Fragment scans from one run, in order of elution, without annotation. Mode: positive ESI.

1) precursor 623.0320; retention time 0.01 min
(125.990,4) | (204.974,4) | (247.931,4) | (269.937,5) | (287.946,4) | (289.943,7) | (290.926,4) | (329.958,4) | (331.954,13) | (349.966,4) | (351.957,8) | (352.940,4) | (353.956,5) | (373.964,4) | (393.969,23) | (395.965,4) | (413.977,18) | (415.971,13) | (455.985,19) | (457.984,6) | (475.993,22) | (477.990,39) | (478.976,4) | (540.005,100) | (541.004,12) | (558.016,33) | (559.021,4) | (623.033,87).

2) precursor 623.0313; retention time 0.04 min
(125.989,5) | (269.935,4) | (287.947,5) | (289.943,8) | (290.929,5) | (291.939,4) | (311.950,4) | (329.959,5) | (331.954,12) | (333.949,4) | (349.964,4) | (351.960,9) | (352.946,5) | (353.959,5) | (373.964,5) | (393.970,24) | (395.968,5) | (413.975,15) | (415.971,15) | (455.987,22) | (457.985,6) | (475.995,24) | (477.989,38) | (478.984,6) | (540.006,100) | (541.006,10) | (558.016,33) | (623.031,92).

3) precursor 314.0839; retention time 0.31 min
(132.101,3) | (135.003,15) | (136.062,8) | (137.052,3) | (140.071,3) | (143.029,2) | (150.004,3) | (152.029,5) | (162.052,3) | (164.056,3) | (165.060,2) | (180.091,8) | (181.019,4) | (184.987,4) | (196.091,5) | (224.048,25) | (234.033,3) | (234.074,5) | (278.058,8) | (279.037,2) | (295.992,2) | (296.073,100) | (297.075,15) | (298.076,3) | (314.085,73).

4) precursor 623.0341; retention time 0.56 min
(204.972,4) | (269.938,4) | (287.951,6) | (289.939,8) | (290.928,7) | (291.935,5) | (311.950,5) | (329.963,5) | (331.954,14) | (333.950,6) | (349.964,5) | (351.958,11) | (352.948,4) | (353.950,5) | (393.970,22) | (413.977,12) | (415.970,10) | (455.986,23) | (456.997,4) | (457.971,9) | (475.996,24) | (477.987,51) | (478.993,6) | (540.005,100) | (541.010,13) | (558.017,38) | (559.005,4) | (623.033,85).

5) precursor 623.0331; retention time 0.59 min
(245.937,5) | (269.936,5) | (289.942,5) | (290.933,5) | (291.942,5) | (331.952,17) | (333.946,5) | (351.960,12) | (352.944,4) | (353.953,4) | (371.974,5) | (373.970,4) | (391.980,6) | (393.969,22) | (395.973,4) | (411.979,5) | (413.978,15) | (415.974,15) | (455.987,25) | (457.984,5) | (475.992,21) | (477.990,40) | (478.990,6) | (540.007,100) | (541.012,17) | (558.017,33) | (559.014,4) | (623.032,81).

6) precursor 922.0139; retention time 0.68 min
(176.011,2) | (226.994,2) | (228.023,2) | (280.079,4) | (300.095,3) | (307.049,3) | (314.080,2) | (316.134,3) | (398.150,2) | (428.103,2) | (444.892,2) | (468.039,2) | (565.951,2) | (677.981,2) | (678.992,2) | (724.191,2) | (790.978,2) | (922.015,100).

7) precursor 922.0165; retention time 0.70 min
(159.026,2) | (249.932,2) | (291.043,3) | (338.046,2) | (607.236,2) | (629.133,2) | (677.966,3) | (789.992,4) | (922.008,100).

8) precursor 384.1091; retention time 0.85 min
(118.060,6) | (136.061,10) | (148.079,7) | (161.117,5) | (162.075,19) | (163.117,5) | (179.079,5) | (188.060,22) | (191.141,8) | (192.029,8) | (192.054,11) | (193.061,6) | (201.038,7) | (206.068,10) | (208.063,6) | (234.013,6) | (234.061,23) | (241.110,5) | (252.073,100) | (253.009,5) | (253.072,6) | (327.055,9) | (327.090,8) | (367.146,6).

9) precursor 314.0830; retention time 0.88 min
(110.056,6) | (119.089,5) | (120.084,5) | (136.055,12) | (141.985,6) | (154.119,6) | (164.928,9) | (170.082,9) | (180.052,18) | (180.088,100) | (181.095,16) | (196.112,6) | (224.052,11) | (253.121,6) | (256.133,9) | (295.935,6) | (296.030,5) | (296.067,13).

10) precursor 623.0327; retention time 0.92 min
(269.936,5) | (287.947,5) | (289.943,9) | (290.926,5) | (291.938,4) | (309.953,4) | (311.950,4) | (329.958,5) | (331.954,13) | (351.958,7) | (352.944,4) | (353.960,4) | (373.961,5) | (391.971,4) | (393.969,22) | (395.962,5) | (413.976,15) | (415.974,14) | (455.989,21) | (457.981,7) | (475.995,20) | (477.990,37) | (478.986,7) | (540.005,100) | (541.008,13) | (558.016,35) | (559.012,4) | (623.032,92).

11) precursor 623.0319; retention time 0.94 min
(125.990,4) | (269.935,3) | (287.948,5) | (289.943,7) | (290.930,4) | (291.938,5) | (311.945,3) | (329.960,4) | (331.953,14) | (333.946,5) | (351.961,10) | (353.953,6) | (393.969,25) | (395.969,4) | (411.986,3) | (413.977,17) | (415.973,17) | (416.954,3) | (455.988,17) | (457.979,6) | (475.993,25) | (477.989,38) | (478.990,4) | (540.006,100) | (541.008,9) | (558.015,33) | (559.016,4) | (623.031,95).

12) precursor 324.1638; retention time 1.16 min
(98.058,14) | (100.037,14) | (122.058,11) | (123.045,12) | (124.031,7) | (126.054,17) | (138.029,10) | (138.057,12) | (139.042,10) | (140.067,9) | (142.042,7) | (144.068,7) | (150.053,22) | (151.041,19) | (152.065,12) | (153.079,7) | (156.063,9) | (168.066,29) | (186.077,100) | (187.080,17) | (204.084,85) | (205.094,9) | (222.095,19) | (228.086,9) | (233.038,7) | (246.095,13) | (251.047,15) | (264.111,24).

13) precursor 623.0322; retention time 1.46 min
(125.991,4) | (269.933,5) | (274.926,4) | (287.946,4) | (289.941,7) | (290.929,4) | (291.937,5) | (329.956,6) | (331.954,14) | (333.950,5) | (351.962,11) | (353.953,5) | (371.965,4) | (391.972,3) | (393.971,26) | (395.966,3) | (413.975,16) | (415.973,17) | (455.988,20) | (457.979,5) | (475.992,26) | (477.988,42) | (478.985,5) | (494.006,3) | (540.007,100) | (541.006,11) | (558.016,35) | (623.033,97).

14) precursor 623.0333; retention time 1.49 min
(125.992,4) | (269.937,5) | (287.950,4) | (289.943,7) | (290.928,5) | (291.940,6) | (311.945,3) | (329.958,5) | (331.952,13) | (333.951,4) | (351.959,12) | (352.944,4) | (353.953,5) | (373.965,5) | (393.969,21) | (395.965,6) | (413.978,15) | (415.972,14) | (455.989,22) | (457.985,7) | (475.995,22) | (477.990,39) | (478.987,5) | (540.007,100) | (541.009,10) | (558.016,30) | (559.015,4) | (623.033,87).

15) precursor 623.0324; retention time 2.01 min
(125.993,5) | (245.940,4) | (269.935,4) | (287.949,3) | (289.944,6) | (291.933,4) | (329.959,4) | (331.953,10) | (351.961,9) | (352.940,4) | (353.955,6) | (373.963,5) | (391.972,4) | (393.971,26) | (395.970,5) | (411.983,4) | (413.976,13) | (415.972,13) | (455.986,21) | (457.985,8) | (475.993,25) | (477.988,40) | (478.977,5) | (540.007,100) | (541.006,12) | (558.017,35) | (559.016,4) | (623.031,97).

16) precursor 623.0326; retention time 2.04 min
(125.991,5) | (245.935,3) | (269.936,4) | (287.945,4) | (289.940,9) | (290.929,4) | (291.934,4) | (309.954,4) | (329.956,4) | (331.953,13) | (333.950,4) | (351.961,10) | (353.953,6) | (373.961,4) | (393.970,23) | (395.971,5) | (413.977,14) | (415.972,14) | (455.988,20) | (457.985,6) | (475.993,23) | (476.996,4) | (477.990,36) | (478.982,6) | (540.005,100) | (541.007,13) | (558.018,34) | (623.032,94).

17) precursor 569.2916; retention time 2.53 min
(164.104,24) | (168.110,6) | (194.117,11) | (196.095,6) | (196.134,53) | (197.139,11) | (200.123,11) | (210.096,7) | (211.124,4) | (212.125,7) | (213.127,9) | (229.163,6) | (230.141,27) | (231.128,6) | (231.149,5) | (245.182,15) | (289.185,4) | (301.080,4) | (305.192,4) | (323.196,100) | (324.194,30) | (335.183,6) | (353.202,20) | (354.211,5) | (371.215,28) | (389.179,5) | (389.223,16) | (533.274,6).

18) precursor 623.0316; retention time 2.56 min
(125.991,4) | (269.938,4) | (287.946,5) | (289.944,8) | (290.926,4) | (291.935,4) | (309.953,4) | (331.953,11) | (333.950,4) | (349.966,3) | (351.960,8) | (352.941,4) | (353.958,5) | (373.967,4) | (393.971,22) | (395.964,5) | (413.973,14) | (415.972,13) | (455.986,20) | (457.980,6) | (475.993,24) | (477.989,41) | (478.978,4) | (495.997,4) | (540.006,100) | (541.011,13) | (558.016,32) | (623.032,89).

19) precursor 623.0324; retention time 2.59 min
(125.990,4) | (204.970,4) | (269.934,5) | (287.940,4) | (289.943,9) | (290.928,4) | (291.937,4) | (329.955,4) | (331.950,10) | (333.948,4) | (349.964,4) | (351.959,8) | (352.948,4) | (353.957,5) | (373.969,4) | (393.970,20) | (395.972,5) | (413.977,16) | (415.971,14) | (455.989,22) | (457.988,8) | (475.993,24) | (477.989,43) | (478.979,6) | (540.006,100) | (541.009,14) | (558.017,34) | (623.032,100).

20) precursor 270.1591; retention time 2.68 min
(98.095,6) | (106.064,7) | (121.053,6) | (121.108,6) | (122.063,6) | (124.074,5) | (183.149,6) | (209.095,9) | (210.098,5) | (211.105,7) | (211.136,11) | (213.121,6) | (214.096,7) | (224.183,5) | (229.117,7) | (230.936,6) | (237.071,6) | (255.131,9) | (268.157,8) | (268.178,8) | (270.157,100).

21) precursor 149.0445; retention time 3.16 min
(98.945,28) | (100.997,28) | (115.003,70) | (116.986,38) | (121.018,40) | (122.989,53) | (132.972,50) | (133.013,100) | (135.017,35) | (139.121,99).

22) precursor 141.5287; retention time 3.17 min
(102.951,30) | (109.089,35) | (114.949,40) | (116.963,29) | (121.012,32) | (130.985,50) | (131.971,45) | (132.962,100) | (135.009,30) | (136.945,31).

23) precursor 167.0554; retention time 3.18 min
(99.929,43) | (102.976,41) | (107.047,39) | (108.916,43) | (114.973,50) | (115.089,38) | (118.990,40) | (119.934,39) | (125.075,46) | (131.063,39) | (133.928,37) | (135.106,39) | (138.991,67) | (149.017,50) | (149.106,47) | (149.939,40) | (150.972,50) | (151.004,45) | (151.024,100) | (153.010,56) | (153.931,38) | (165.009,38).

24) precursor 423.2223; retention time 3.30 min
(113.099,8) | (133.107,9) | (136.024,7) | (136.077,100) | (137.079,10) | (146.985,17) | (147.046,8) | (147.078,8) | (181.097,40) | (196.147,10) | (197.125,17) | (198.103,7) | (202.077,12) | (203.046,10) | (221.040,9) | (225.142,8) | (241.109,9) | (242.150,12) | (243.132,23) | (255.108,11) | (256.039,7) | (280.075,10) | (295.053,8) | (313.206,13) | (318.067,9) | (321.145,21) | (331.219,31) | (421.223,21).

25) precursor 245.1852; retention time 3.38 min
(103.051,5) | (112.106,4) | (118.065,11) | (120.008,5) | (120.083,9) | (132.079,5) | (145.076,17) | (157.066,4) | (170.068,23) | (171.076,5) | (172.030,5) | (172.086,100) | (173.089,12) | (185.110,4) | (186.092,5) | (190.097,7) | (197.086,4) | (198.068,70) | (199.071,17) | (200.082,22) | (200.119,4) | (205.142,4) | (216.031,4) | (216.076,87) | (217.056,10) | (217.082,27) | (218.073,6) | (243.088,69).

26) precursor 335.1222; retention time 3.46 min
(136.073,7) | (160.073,16) | (162.055,42) | (174.088,7) | (187.084,10) | (188.070,52) | (188.106,8) | (189.069,10) | (190.040,6) | (190.086,7) | (201.101,13) | (202.088,23) | (214.083,7) | (216.092,8) | (227.124,6) | (229.095,100) | (230.085,18) | (240.062,7) | (243.113,18) | (244.095,9) | (248.980,14) | (256.095,6) | (257.088,11) | (266.996,9) | (271.105,43) | (272.093,13) | (273.122,8) | (299.095,7).

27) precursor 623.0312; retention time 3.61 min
(125.993,4) | (269.937,5) | (287.949,5) | (289.942,8) | (290.926,6) | (291.938,4) | (329.956,5) | (331.954,14) | (333.951,5) | (349.963,5) | (351.959,12) | (353.958,5) | (373.966,4) | (393.970,24) | (395.965,4) | (413.975,16) | (414.971,4) | (415.972,16) | (455.986,23) | (457.981,9) | (475.994,26) | (476.996,4) | (477.990,43) | (478.984,7) | (540.006,100) | (541.007,12) | (558.014,36) | (623.032,91).

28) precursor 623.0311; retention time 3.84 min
(125.991,4) | (269.938,4) | (287.949,4) | (289.944,7) | (290.928,4) | (291.940,4) | (311.946,4) | (329.958,4) | (331.952,11) | (333.948,4) | (351.960,8) | (352.946,4) | (353.954,5) | (373.965,4) | (393.970,22) | (395.968,4) | (413.978,14) | (415.973,15) | (416.960,4) | (455.987,18) | (457.987,6) | (475.993,21) | (477.988,40) | (478.983,5) | (540.005,100) | (541.009,13) | (558.018,32) | (623.031,94).

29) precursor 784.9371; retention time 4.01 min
(148.004,2) | (319.239,4) | (337.249,17) | (338.254,6) | (395.251,3) | (413.265,10) | (414.260,3) | (462.266,91) | (463.269,30) | (464.268,8) | (480.278,43) | (481.279,9) | (482.279,4) | (484.246,4) | (498.285,22) | (499.291,9) | (500.293,3) | (502.264,11) | (503.262,3) | (516.301,10) | (517.310,3) | (520.270,22) | (521.279,7) | (538.280,100) | (539.177,2) | (539.283,30) | (540.288,10) | (541.279,3).

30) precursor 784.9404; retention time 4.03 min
(319.240,3) | (337.251,20) | (338.258,5) | (395.250,5) | (413.266,9) | (462.265,100) | (463.271,28) | (464.268,11) | (480.277,43) | (481.280,14) | (482.284,5) | (484.249,5) | (498.288,24) | (499.293,8) | (500.293,3) | (502.194,2) | (502.258,12) | (503.263,3) | (516.299,9) | (517.298,4) | (520.266,23) | (521.271,7) | (522.269,3) | (538.278,99) | (539.180,2) | (539.282,36) | (540.284,11) | (541.289,2).

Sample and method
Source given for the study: animalia
MS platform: maXis
Preparation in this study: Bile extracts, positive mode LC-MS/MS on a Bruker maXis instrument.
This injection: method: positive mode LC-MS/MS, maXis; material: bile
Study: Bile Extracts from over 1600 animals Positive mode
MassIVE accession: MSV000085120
